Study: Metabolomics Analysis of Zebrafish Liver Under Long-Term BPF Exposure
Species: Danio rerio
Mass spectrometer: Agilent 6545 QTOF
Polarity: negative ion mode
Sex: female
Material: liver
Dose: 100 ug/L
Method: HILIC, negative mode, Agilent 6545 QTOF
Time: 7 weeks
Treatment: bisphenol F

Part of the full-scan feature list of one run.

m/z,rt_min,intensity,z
126.0,4.31,1.2e3,-
301.0,4.34,5.0e2,-
126.0,4.38,1.2e3,-
560.9,4.38,3.6e2,-
346.1,4.39,3.6e2,-
299.0,4.41,3.5e3,1
256.1,4.43,4.4e2,-
376.9,4.44,5.3e2,-
343.1,4.46,2.4e3,1
91.0,4.48,2.3e3,-
128.0,4.49,1.4e4,-
127.0,4.49,1.7e3,-
302.0,4.49,6.3e2,-
125.0,4.51,6.2e4,-
315.0,4.53,1.2e3,-
80.0,4.53,1.1e3,-
144.0,4.53,9.0e2,-
277.0,4.53,5.9e2,-
175.0,4.53,3.8e2,-
189.0,4.54,6.3e3,1
146.0,4.54,3.4e3,1
138.0,4.54,1.0e3,-
187.0,4.54,9.4e2,-
133.0,4.54,3.8e2,-
179.1,4.56,3.1e3,-
203.0,4.56,1.1e3,-
151.0,4.56,8.7e2,-
129.0,4.56,4.7e2,-
218.0,4.58,1.5e3,-
148.0,4.59,1.1e3,-
169.1,4.61,4.7e2,-
203.1,4.64,1.3e3,-
80.9,4.66,7.8e3,-
78.9,4.66,6.8e3,-
91.0,4.66,3.9e3,-
254.9,4.66,3.4e3,-
252.9,4.66,3.3e3,1
140.9,4.66,8.0e2,-
142.9,4.66,7.7e2,-
332.9,4.66,5.7e2,-
330.9,4.68,5.8e2,-
115.1,4.68,5.0e2,-
143.1,4.68,3.7e2,-
171.0,4.71,8.5e2,-
202.1,4.73,7.3e2,-
110.0,4.74,4.9e2,-
366.1,4.74,4.4e2,-
336.9,4.74,4.0e2,-
87.0,4.74,4.0e2,-
154.9,4.76,6.4e2,-
220.0,4.76,6.4e2,-
232.9,4.76,5.6e2,-
153.0,4.76,5.5e2,-
169.1,4.76,4.3e2,-
311.2,4.76,3.9e2,-
173.0,4.78,3.5e3,-
105.0,4.79,1.0e3,-
115.1,4.79,4.8e2,-
171.1,4.81,2.1e3,-
215.1,4.81,4.0e2,-
132.9,4.84,6.4e2,-
288.9,4.84,3.8e2,-
208.9,4.86,6.3e3,1
246.1,4.86,7.9e2,-
210.9,4.87,2.7e3,-
131.0,4.87,4.8e2,-
330.9,4.87,4.4e2,-
312.9,4.87,3.6e2,-
97.0,4.89,8.9e3,-
99.0,4.89,2.9e3,-
173.1,4.89,1.5e3,-
286.9,4.89,7.4e2,-
134.9,4.89,4.9e2,-
245.1,4.89,3.8e2,-
157.1,4.91,4.2e2,-
143.1,4.91,3.7e2,-
248.1,4.91,3.6e2,-
116.1,4.92,3.3e3,-
132.0,4.92,1.1e3,-
134.9,4.92,7.7e2,-
133.0,4.94,3.1e3,-
346.9,4.94,6.7e2,-
125.9,4.94,5.5e2,-
103.0,4.94,5.2e2,-
179.1,4.96,1.1e3,-
348.9,4.96,5.2e2,-
212.0,4.97,9.4e2,-
149.0,4.97,7.7e2,-
123.9,4.97,7.4e2,-
114.1,4.99,7.0e3,-
163.0,4.99,4.4e2,-
143.1,5.01,4.0e2,-
157.1,5.01,4.0e2,-
135.0,5.02,3.3e3,-
282.1,5.02,1.1e3,-
129.0,5.04,7.7e2,-
191.0,5.06,8.4e2,-
138.0,5.07,2.1e3,-
312.0,5.07,4.9e2,-
339.9,5.09,6.1e2,-
